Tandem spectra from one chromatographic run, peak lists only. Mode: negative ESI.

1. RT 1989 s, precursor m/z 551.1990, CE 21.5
112.9843 / 100
68.9943 / 11

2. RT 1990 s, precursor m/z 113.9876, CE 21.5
68.9943 / 100
69.9976 / 85
113.9876 / 14
59.0487 / 4
97.9299 / 3
57.0330 / 2

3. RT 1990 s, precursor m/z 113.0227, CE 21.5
68.9943 / 100

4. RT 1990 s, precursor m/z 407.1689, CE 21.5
112.9842 / 100
70.5430 / 13
68.9942 / 6
70.5472 / 4
59.4192 / 2

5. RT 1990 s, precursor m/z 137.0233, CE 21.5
93.0332 / 100
137.0231 / 90
93.0443 / 25
108.0204 / 15

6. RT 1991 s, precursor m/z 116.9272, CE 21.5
116.9272 / 100
99.9243 / 9
73.0280 / 2
100.9245 / 1

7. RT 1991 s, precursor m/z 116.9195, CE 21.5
99.9243 / 100
73.0279 / 22
100.9244 / 9
71.0486 / 5

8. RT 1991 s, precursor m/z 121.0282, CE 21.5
121.0282 / 100
70.8915 / 10
94.0283 / 5
62.9639 / 2
56.9878 / 2

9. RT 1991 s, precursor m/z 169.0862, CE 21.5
125.0959 / 100
169.0861 / 41
69.9096 / 23
125.0596 / 9
71.0486 / 9
69.9054 / 7
97.0646 / 5
83.0488 / 4
123.0802 / 4
126.0987 / 3

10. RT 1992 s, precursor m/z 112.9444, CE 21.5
68.9943 / 100
59.0487 / 2

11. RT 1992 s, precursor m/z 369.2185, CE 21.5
295.1818 / 100
233.1657 / 76
232.9867 / 33
112.9840 / 10
310.2195 / 4
87.0181 / 4
59.9592 / 4
253.9106 / 4
62.9191 / 4
119.8739 / 4
83.8675 / 3

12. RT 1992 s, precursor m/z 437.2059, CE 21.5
112.9842 / 100
68.9942 / 9

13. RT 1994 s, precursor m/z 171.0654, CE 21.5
112.9842 / 100
127.0753 / 89
171.0652 / 55
76.9561 / 53
74.9603 / 33
68.9942 / 14
102.9551 / 12
127.1115 / 11
109.0648 / 10
117.0075 / 8
139.8900 / 6

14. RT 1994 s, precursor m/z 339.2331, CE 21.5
339.2330 / 100
163.1115 / 4

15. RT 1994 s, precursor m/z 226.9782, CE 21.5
112.9842 / 100
68.9942 / 7

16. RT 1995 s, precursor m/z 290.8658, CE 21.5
258.8757 / 100
164.8882 / 11
290.8661 / 3
112.9842 / 2

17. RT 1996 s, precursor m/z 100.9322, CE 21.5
100.9322 / 100
52.9948 / 2

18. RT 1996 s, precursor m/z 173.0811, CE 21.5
173.0810 / 100
111.0801 / 56
112.9844 / 13
78.9530 / 8
156.8937 / 7
59.0123 / 7
129.0907 / 5
127.1117 / 5
76.9576 / 4
155.8858 / 4
129.0547 / 3
112.0838 / 3
75.0071 / 3
96.9566 / 2

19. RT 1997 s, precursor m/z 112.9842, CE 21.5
68.9943 / 100
112.9842 / 10

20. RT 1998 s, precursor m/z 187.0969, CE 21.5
187.0969 / 100
125.0959 / 49
159.8929 / 20
158.8920 / 19
143.8978 / 13
142.8970 / 9
99.9243 / 3
115.9194 / 2
125.0599 / 2
59.0122 / 2
169.0865 / 2
129.9351 / 2
116.9269 / 1
126.0992 / 1
83.9800 / 1
143.0706 / 1
126.9666 / 1
100.9314 / 1

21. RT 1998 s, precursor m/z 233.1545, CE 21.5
233.1520 / 100
138.9988 / 41
201.9401 / 24
200.9395 / 24
112.9842 / 13
188.9421 / 8
157.8844 / 7
159.8920 / 5
200.8660 / 5
158.8924 / 5
201.8645 / 4
137.0032 / 2
158.8829 / 2
176.9415 / 2
158.9309 / 2
159.0654 / 2
83.0487 / 2
100.9244 / 2

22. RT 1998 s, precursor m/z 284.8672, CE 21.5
252.8770 / 100
112.9843 / 10
158.8897 / 8
284.8662 / 2

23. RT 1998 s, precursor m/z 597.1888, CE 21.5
158.9746 / 100
115.9194 / 46
100.9321 / 15
112.9842 / 14
133.0675 / 4
62.0431 / 3

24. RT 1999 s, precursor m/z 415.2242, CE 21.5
213.9133 / 100
212.9108 / 95
242.9156 / 53
112.9843 / 48
405.8862 / 33
215.8436 / 30
94.9243 / 30
132.0330 / 29

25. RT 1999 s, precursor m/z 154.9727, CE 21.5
112.9843 / 100
60.9856 / 27
68.9943 / 19
58.9900 / 11
154.9729 / 3
101.0370 / 3
111.0802 / 3

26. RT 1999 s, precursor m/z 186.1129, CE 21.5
186.1127 / 100
125.0959 / 58
158.8922 / 27
142.8970 / 15
112.9840 / 3
142.1225 / 2
110.1310 / 2
59.0122 / 2
169.0855 / 2
115.9014 / 2

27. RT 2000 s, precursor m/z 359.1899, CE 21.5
233.1653 / 100
112.9841 / 81
70.8986 / 65
70.8944 / 33
295.1826 / 30
150.8384 / 18
236.9233 / 18
135.9333 / 16

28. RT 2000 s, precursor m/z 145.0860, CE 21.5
115.9194 / 100
100.9322 / 33
101.0595 / 19
145.0862 / 19
83.0488 / 18
71.0224 / 13
116.9196 / 10
99.0800 / 10
99.9241 / 5
101.9323 / 3
116.9270 / 3
136.0788 / 2
131.1213 / 2

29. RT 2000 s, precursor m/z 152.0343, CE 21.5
152.0343 / 100
108.0440 / 6
122.0359 / 3
78.9579 / 3
53.0100 / 2
116.0698 / 2

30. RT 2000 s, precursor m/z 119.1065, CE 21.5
71.0900 / 100
100.9241 / 75
101.9224 / 38
61.9868 / 35

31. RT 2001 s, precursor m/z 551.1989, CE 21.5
112.9842 / 100
68.9942 / 10

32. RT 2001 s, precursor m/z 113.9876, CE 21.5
68.9943 / 100
69.9976 / 92
113.9876 / 18
59.0486 / 5
57.0330 / 4
97.9299 / 4

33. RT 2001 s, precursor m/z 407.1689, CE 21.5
112.9843 / 100
70.4442 / 10
70.4398 / 8
68.9940 / 4
150.7831 / 3
220.3539 / 2
63.5980 / 2
207.3547 / 2
67.8698 / 2

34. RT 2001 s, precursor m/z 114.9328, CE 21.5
114.9327 / 100
68.9943 / 82
99.9244 / 45
97.9299 / 12
71.0122 / 7
59.0122 / 4
96.0945 / 4
81.9137 / 3
90.0675 / 3

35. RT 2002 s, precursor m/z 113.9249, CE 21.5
68.9942 / 100
69.9976 / 85
113.9249 / 21
70.9336 / 5
59.0486 / 4
97.9299 / 4
57.0330 / 3
70.9292 / 3
70.0282 / 2

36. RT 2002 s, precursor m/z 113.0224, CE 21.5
68.9942 / 100
59.0487 / 2

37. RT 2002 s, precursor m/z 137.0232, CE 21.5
137.0233 / 100
93.0330 / 76
93.0442 / 28
108.0203 / 20

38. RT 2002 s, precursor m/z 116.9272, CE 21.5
116.9272 / 100
99.9244 / 10
73.0279 / 3
100.9243 / 1

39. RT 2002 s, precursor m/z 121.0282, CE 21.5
121.0282 / 100
69.9068 / 15
94.0284 / 4
113.9521 / 2
84.8906 / 2
99.8980 / 1

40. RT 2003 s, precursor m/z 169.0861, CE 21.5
125.0959 / 100
169.0861 / 39
71.0486 / 10
125.0594 / 9
70.9356 / 8
97.0645 / 6
70.9313 / 5
126.0992 / 4
123.0807 / 3
134.8943 / 3
82.1128 / 2

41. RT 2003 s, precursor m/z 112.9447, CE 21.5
68.9943 / 100
59.0487 / 3

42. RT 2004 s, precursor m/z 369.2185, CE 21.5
295.1812 / 100
233.1656 / 70
232.9861 / 37
112.9843 / 8
280.9283 / 6
99.9270 / 6
92.0052 / 5
58.0127 / 5

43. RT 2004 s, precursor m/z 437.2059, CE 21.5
112.9843 / 100
68.9943 / 8

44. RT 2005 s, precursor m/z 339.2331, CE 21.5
339.2330 / 100
163.1115 / 4

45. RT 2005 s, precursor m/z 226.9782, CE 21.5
112.9842 / 100
68.9942 / 8

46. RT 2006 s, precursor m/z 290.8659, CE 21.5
258.8758 / 100
164.8880 / 11
290.8659 / 3

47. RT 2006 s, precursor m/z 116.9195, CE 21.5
99.9244 / 100
73.0280 / 29
100.9245 / 10

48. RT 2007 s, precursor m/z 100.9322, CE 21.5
100.9322 / 100
57.0331 / 2
63.0827 / 2
75.9904 / 1
72.0673 / 1

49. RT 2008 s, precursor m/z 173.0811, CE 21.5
173.0811 / 100
111.0802 / 63
70.0739 / 27
112.9841 / 12
59.0122 / 7
129.0906 / 7
156.8934 / 5
78.9530 / 5
155.8862 / 4
129.0547 / 4
127.1119 / 4
76.9574 / 4
154.9458 / 3

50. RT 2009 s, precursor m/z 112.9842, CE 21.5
68.9943 / 100
112.9842 / 9
59.0487 / 3

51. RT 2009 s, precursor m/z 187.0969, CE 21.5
187.0969 / 100
125.0959 / 47
159.8927 / 22
158.8919 / 18
143.8978 / 17
142.8972 / 12
99.9245 / 5
115.9197 / 3
143.0707 / 2
126.0990 / 2
116.9272 / 2
143.1069 / 2
112.9839 / 2
169.0862 / 1
100.9321 / 1
80.8815 / 1
121.1357 / 1
154.8764 / 1

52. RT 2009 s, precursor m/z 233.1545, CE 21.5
233.1552 / 100
138.9988 / 33
200.9394 / 23
201.9402 / 22
112.9843 / 12
188.9423 / 7
159.8928 / 7
157.8844 / 5
200.8657 / 4
158.8928 / 4
158.8843 / 3
201.8648 / 3
137.0033 / 2
159.0656 / 2
120.0811 / 1
189.9442 / 1
100.9242 / 1
176.9404 / 1

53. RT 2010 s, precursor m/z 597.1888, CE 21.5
158.9745 / 100
115.9194 / 43
100.9321 / 16
112.9845 / 11
309.9017 / 3
491.7859 / 3
331.3816 / 3
242.8730 / 2
99.9249 / 2
158.9946 / 2
241.1835 / 2
249.8610 / 2
274.0292 / 2
168.9277 / 2

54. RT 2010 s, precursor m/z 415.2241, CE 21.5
212.9104 / 100
112.9841 / 89
213.9102 / 53
200.8510 / 45
353.2262 / 38
160.8014 / 38
354.3782 / 36
171.8017 / 32
86.0516 / 31

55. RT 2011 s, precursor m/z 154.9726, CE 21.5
112.9842 / 100
60.9856 / 26
68.9942 / 18
58.9899 / 11
154.9727 / 3
101.0370 / 2

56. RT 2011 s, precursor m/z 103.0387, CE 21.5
57.0331 / 100
103.0385 / 28
59.0486 / 15
59.0123 / 9
51.9492 / 4

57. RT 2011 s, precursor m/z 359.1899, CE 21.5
70.6607 / 100
233.1661 / 76
112.9841 / 55
295.1827 / 35
65.6531 / 18
108.5929 / 16
69.2267 / 13

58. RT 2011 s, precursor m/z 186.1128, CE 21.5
186.1127 / 100
125.0959 / 54
158.8920 / 19
142.8972 / 12
112.9841 / 4
142.0941 / 2
99.9244 / 2

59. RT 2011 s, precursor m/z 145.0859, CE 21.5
115.9194 / 100
100.9322 / 36
83.0487 / 21
101.0595 / 20
145.0860 / 16
116.9194 / 11
70.8950 / 11
99.0799 / 10
99.9242 / 6
116.9270 / 5
101.9321 / 5

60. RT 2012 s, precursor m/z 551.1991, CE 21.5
112.9842 / 100
68.9943 / 10

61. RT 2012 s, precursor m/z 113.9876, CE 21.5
68.9943 / 100
69.9976 / 92
113.9876 / 18
59.0488 / 5
57.0330 / 4
97.9296 / 3

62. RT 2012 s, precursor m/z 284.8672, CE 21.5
252.8772 / 100
112.9844 / 12
158.8894 / 8
284.8679 / 2

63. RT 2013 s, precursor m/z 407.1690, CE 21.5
112.9843 / 100
70.2669 / 20
68.9941 / 7
112.1497 / 2
73.2145 / 2

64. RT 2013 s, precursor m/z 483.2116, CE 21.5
158.9746 / 100
112.9842 / 46
115.9193 / 29
100.9322 / 19
212.9105 / 13
310.9028 / 11
349.1783 / 10
309.9027 / 9
132.9937 / 9
167.8501 / 8
50.0250 / 7

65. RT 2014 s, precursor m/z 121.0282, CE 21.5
121.0282 / 100
70.9338 / 5
70.9298 / 4
94.0285 / 2
61.9870 / 2
117.0480 / 2
51.9492 / 2
56.0237 / 2

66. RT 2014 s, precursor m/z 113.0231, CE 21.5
68.9943 / 100
59.0488 / 3

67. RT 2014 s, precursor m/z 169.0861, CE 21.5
125.0959 / 100
169.0861 / 45
69.9084 / 31
71.0486 / 11
125.0595 / 8
97.0647 / 6
134.8635 / 4
123.0799 / 3
81.0335 / 2

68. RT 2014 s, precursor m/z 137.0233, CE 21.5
93.0331 / 100
137.0233 / 99
93.0444 / 22
108.0202 / 16

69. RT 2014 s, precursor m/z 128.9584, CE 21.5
70.9343 / 100
85.0279 / 99
86.1100 / 17

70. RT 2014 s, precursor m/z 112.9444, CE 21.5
68.9942 / 100
59.0488 / 2

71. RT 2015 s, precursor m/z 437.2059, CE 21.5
112.9842 / 100
68.9943 / 9

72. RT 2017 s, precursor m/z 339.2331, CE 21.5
339.2330 / 100
163.1115 / 4

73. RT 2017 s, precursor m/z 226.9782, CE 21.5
112.9842 / 100
68.9943 / 7

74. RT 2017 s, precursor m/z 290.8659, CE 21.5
258.8758 / 100
164.8880 / 11
290.8651 / 3

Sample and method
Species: Solanum lycopersicum
Instrument: Thermo Q Exactive Plus Orbitrap
Study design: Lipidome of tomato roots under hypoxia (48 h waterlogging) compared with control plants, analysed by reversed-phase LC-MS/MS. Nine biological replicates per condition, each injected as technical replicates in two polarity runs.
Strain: Moneymaker
Method: C30 reversed phase, negative mode
Treatment: hypoxia (48 h waterlogging)
Material: roots
Extract: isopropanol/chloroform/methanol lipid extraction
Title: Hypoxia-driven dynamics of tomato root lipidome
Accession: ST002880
